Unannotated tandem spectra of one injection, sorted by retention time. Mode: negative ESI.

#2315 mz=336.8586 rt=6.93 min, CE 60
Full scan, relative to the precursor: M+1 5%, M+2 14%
   peak_mz   height %
---------------------
    50.914         74
   102.003         88
   252.052        100
   252.080         94

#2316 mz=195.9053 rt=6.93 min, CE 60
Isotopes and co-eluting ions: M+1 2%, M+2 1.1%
   peak_mz   height %
---------------------
    61.987         12
   103.919         47
   160.841        100

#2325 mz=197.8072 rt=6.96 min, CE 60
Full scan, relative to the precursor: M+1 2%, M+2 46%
   peak_mz   height %
---------------------
    54.400          7
    61.987         14
    66.310          7
    71.455          8
    72.233          8
    88.454          9
    89.476          8
    92.341         38
   101.537          8
   106.625         10
   107.716          8
   121.225          8
   121.705         10
   128.520          8
   146.418          9
   160.841         47
   162.838        100

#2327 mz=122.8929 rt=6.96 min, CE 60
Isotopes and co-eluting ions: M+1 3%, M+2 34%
   peak_mz   height %
---------------------
    50.479         37
    55.515         35
    61.987         50
    64.746         41
    92.342        100
    95.935         40
    96.862         40
   100.357         39

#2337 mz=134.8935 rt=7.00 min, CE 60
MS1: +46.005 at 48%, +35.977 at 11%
   peak_mz   height %
---------------------
    57.911          5
    99.925        100
   100.924          8
   134.893         35

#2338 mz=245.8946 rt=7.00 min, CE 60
   peak_mz   height %
---------------------
    61.987        100

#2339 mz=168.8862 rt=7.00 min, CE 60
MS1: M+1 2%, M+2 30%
   peak_mz   height %
---------------------
    51.432          7
    57.281          6
    61.987        100
    74.188          6
    92.341          9
    93.472          7
   122.893         89
   146.193          8
   155.722          7

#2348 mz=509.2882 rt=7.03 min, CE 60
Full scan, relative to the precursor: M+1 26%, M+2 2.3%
   peak_mz   height %
---------------------
    78.958        100
    96.959          3
    96.968          2
   152.995          3

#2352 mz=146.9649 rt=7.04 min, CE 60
   peak_mz   height %
---------------------
    61.987        100
    87.924          3

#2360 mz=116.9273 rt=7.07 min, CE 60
   peak_mz   height %
---------------------
    99.924        100
   100.924         10
   116.927         13

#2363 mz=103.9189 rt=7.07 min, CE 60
   peak_mz   height %
---------------------
    52.225         19
    57.725         20
    57.973         19
    60.680         20
    87.924         36
    92.342         33
    93.545         22
   103.919        100

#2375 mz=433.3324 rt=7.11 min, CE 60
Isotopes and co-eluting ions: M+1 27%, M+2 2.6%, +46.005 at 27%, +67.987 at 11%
   peak_mz   height %
---------------------
    60.023         81
    60.944        100
    60.963         79
    62.017         82
   289.038         99
   381.333         99

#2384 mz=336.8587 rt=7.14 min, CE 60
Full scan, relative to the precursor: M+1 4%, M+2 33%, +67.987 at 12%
   peak_mz   height %
---------------------
    74.033         80
    87.924        100
   102.903         90
   208.228         94

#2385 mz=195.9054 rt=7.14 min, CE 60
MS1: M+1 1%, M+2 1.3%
   peak_mz   height %
---------------------
    61.987         26
   103.919        100
   160.841         83
   161.841          2

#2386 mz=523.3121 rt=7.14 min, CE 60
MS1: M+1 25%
   peak_mz   height %
---------------------
    58.979         63
    61.987         65
    96.959        100
   235.989         90
   489.202         70

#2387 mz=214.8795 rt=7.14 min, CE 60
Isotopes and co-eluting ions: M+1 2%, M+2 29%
   peak_mz   height %
---------------------
    61.987         67
    99.924          2
   122.893        100
   144.008         19

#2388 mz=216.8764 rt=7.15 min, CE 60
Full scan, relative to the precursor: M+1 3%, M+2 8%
   peak_mz   height %
---------------------
    56.015          3
    59.937          2
    61.987        100
    99.924          5
   116.927          3
   124.890         44
   196.014          3

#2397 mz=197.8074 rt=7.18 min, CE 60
   peak_mz   height %
---------------------
    61.987         12
   103.919          3
   160.841         35
   162.838        100

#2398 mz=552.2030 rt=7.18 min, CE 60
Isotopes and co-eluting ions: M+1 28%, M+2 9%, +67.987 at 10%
   peak_mz   height %
---------------------
    62.963          5
    78.958        100
    99.924         10
   115.919          3

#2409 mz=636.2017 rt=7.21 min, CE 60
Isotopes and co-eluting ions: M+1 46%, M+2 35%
   peak_mz   height %
---------------------
    51.927          8
    66.986          8
    78.958         42
    98.079          8
   125.872         88
   127.869        100
   128.877         20
   141.867         10
   157.862         20
   159.859         38
   324.354          9
   326.226          9
   528.584          9

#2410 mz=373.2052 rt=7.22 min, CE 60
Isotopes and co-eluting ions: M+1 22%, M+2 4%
   peak_mz   height %
---------------------
    79.956        100

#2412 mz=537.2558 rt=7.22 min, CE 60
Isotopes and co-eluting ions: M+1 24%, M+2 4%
   peak_mz   height %
---------------------
    61.987        100
    62.962          3
    78.958         80
    79.956          4
    96.959          6
   222.814          4
   251.929          4
   309.698          4

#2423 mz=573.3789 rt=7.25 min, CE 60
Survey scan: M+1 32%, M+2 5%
   peak_mz   height %
---------------------
    51.928         91
    72.970         81
   255.725         93
   386.201         99
   521.095        100

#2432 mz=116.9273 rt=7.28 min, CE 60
   peak_mz   height %
---------------------
    99.924        100
   100.925         10
   116.927         14

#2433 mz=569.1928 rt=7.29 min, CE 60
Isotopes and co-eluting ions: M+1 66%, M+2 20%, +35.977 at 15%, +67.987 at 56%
   peak_mz   height %
---------------------
    50.581         19
    51.554         16
    54.734         20
    54.844         18
    58.944         17
    78.958        100
   113.365         22
   117.527         19
   235.838         21
   284.665         20
   316.497         25
   353.601         21

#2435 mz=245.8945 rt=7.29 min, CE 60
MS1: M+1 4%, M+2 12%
   peak_mz   height %
---------------------
    61.987        100
    91.920          4

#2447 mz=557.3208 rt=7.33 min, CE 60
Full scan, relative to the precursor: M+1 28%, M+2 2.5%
   peak_mz   height %
---------------------
    61.987        100
    78.958          2

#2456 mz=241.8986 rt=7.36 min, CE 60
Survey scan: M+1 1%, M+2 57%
   peak_mz   height %
---------------------
    61.987         19
   103.919        100

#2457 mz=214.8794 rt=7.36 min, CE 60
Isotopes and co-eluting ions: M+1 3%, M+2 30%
   peak_mz   height %
---------------------
    61.987         62
   122.893        100
   123.893          2
   125.872          2
   144.008         14

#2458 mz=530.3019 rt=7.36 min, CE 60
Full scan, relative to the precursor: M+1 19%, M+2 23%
   peak_mz   height %
---------------------
    52.972         17
    78.958        100
   121.858         20
   379.026         18

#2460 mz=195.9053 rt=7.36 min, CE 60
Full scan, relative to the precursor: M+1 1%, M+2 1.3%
   peak_mz   height %
---------------------
    61.987          3
   103.919         16
   160.841        100

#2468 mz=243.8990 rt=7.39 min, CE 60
   peak_mz   height %
---------------------
    61.987        100
    89.924          2

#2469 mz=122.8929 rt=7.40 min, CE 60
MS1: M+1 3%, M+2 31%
   peak_mz   height %
---------------------
    50.743         65
    58.205         66
    60.115         55
    61.930         65
    64.068         68
    67.548         69
    84.306         61
    91.039         75
    92.343        100
    92.755         72

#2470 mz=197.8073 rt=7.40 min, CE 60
   peak_mz   height %
---------------------
    61.987         12
   160.841         33
   162.838        100

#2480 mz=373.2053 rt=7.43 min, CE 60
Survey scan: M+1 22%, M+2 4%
   peak_mz   height %
---------------------
    79.956        100

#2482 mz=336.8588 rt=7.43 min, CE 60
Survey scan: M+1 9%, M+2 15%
   peak_mz   height %
---------------------
    63.468         26
    68.691         22
    71.526         20
    92.340        100
   120.536         28
   321.296         26

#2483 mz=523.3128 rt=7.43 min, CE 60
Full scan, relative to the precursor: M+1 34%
   peak_mz   height %
---------------------
    50.077         47
    52.043         41
    78.958        100
   378.155         57
   389.060         57
   493.754         59
   521.088         85

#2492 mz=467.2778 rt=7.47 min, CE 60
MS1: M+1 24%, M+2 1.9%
   peak_mz   height %
---------------------
    78.958        100
    96.968          3
   152.995          3

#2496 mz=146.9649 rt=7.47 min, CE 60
   peak_mz   height %
---------------------
    61.987        100
    87.924          3

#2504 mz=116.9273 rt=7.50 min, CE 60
   peak_mz   height %
---------------------
    99.924        100
   100.925         11
   116.927         15

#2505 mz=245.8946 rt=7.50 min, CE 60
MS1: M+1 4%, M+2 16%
   peak_mz   height %
---------------------
    61.987        100
    91.920          3

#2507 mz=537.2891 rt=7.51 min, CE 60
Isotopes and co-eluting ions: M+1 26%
   peak_mz   height %
---------------------
    61.987         27
    78.958         48
    79.956         35
    95.951         22
    96.959        100
   109.113         24
   136.173         25
   225.156         21
   274.905         25

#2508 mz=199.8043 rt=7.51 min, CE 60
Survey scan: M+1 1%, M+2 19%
   peak_mz   height %
---------------------
    61.987          8
    99.924         38
   154.178          5
   162.838        100
   164.835         80

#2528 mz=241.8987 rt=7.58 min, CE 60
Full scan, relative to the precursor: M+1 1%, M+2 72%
   peak_mz   height %
---------------------
    61.987         21
   103.919        100

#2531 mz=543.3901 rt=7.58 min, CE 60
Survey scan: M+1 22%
   peak_mz   height %
---------------------
   119.874         76
   122.963         77
   155.864         83
   205.760        100
   264.036         85
   335.318         87
   429.333         81
   521.141         99

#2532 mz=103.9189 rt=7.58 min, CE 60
   peak_mz   height %
---------------------
    63.129         23
    70.447         25
    75.624         23
    87.924         52
    88.485         23
    92.343         24
    93.474         26
   103.919        100

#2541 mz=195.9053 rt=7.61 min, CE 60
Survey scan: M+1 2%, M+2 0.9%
   peak_mz   height %
---------------------
    61.987         24
    78.958          3
   103.919        100
   104.920          2
   158.846          2
   160.841         82

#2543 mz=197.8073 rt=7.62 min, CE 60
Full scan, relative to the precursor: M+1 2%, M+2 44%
   peak_mz   height %
---------------------
    61.987         15
   160.841         44
   162.838        100

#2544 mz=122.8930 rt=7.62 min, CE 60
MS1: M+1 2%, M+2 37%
   peak_mz   height %
---------------------
    57.497         78
    68.997         86
    69.652         91
    83.968         88
    84.470         92
   113.935        100
   116.243         89

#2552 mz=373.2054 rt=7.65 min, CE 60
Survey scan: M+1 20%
   peak_mz   height %
---------------------
    79.956        100
   134.113          4
   171.872          3
   231.045          3
   240.797          3

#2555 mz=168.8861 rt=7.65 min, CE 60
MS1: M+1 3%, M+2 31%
   peak_mz   height %
---------------------
    61.987        100
    76.731         13
    77.478         15
    86.162         12
    87.238         13
    91.748         14
   116.184         14
   122.893         30
   157.237         15

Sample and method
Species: Rattus norvegicus
Acquired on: Thermo Q Exactive Orbitrap
Preparation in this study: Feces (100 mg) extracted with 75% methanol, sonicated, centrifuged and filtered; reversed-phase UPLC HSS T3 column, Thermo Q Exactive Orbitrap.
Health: CCl4-induced liver fibrosis
Treatment: normal saline (CCl4 model control)
Material: feces
Time: 2 weeks
Sample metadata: sample source: normal saline
Study: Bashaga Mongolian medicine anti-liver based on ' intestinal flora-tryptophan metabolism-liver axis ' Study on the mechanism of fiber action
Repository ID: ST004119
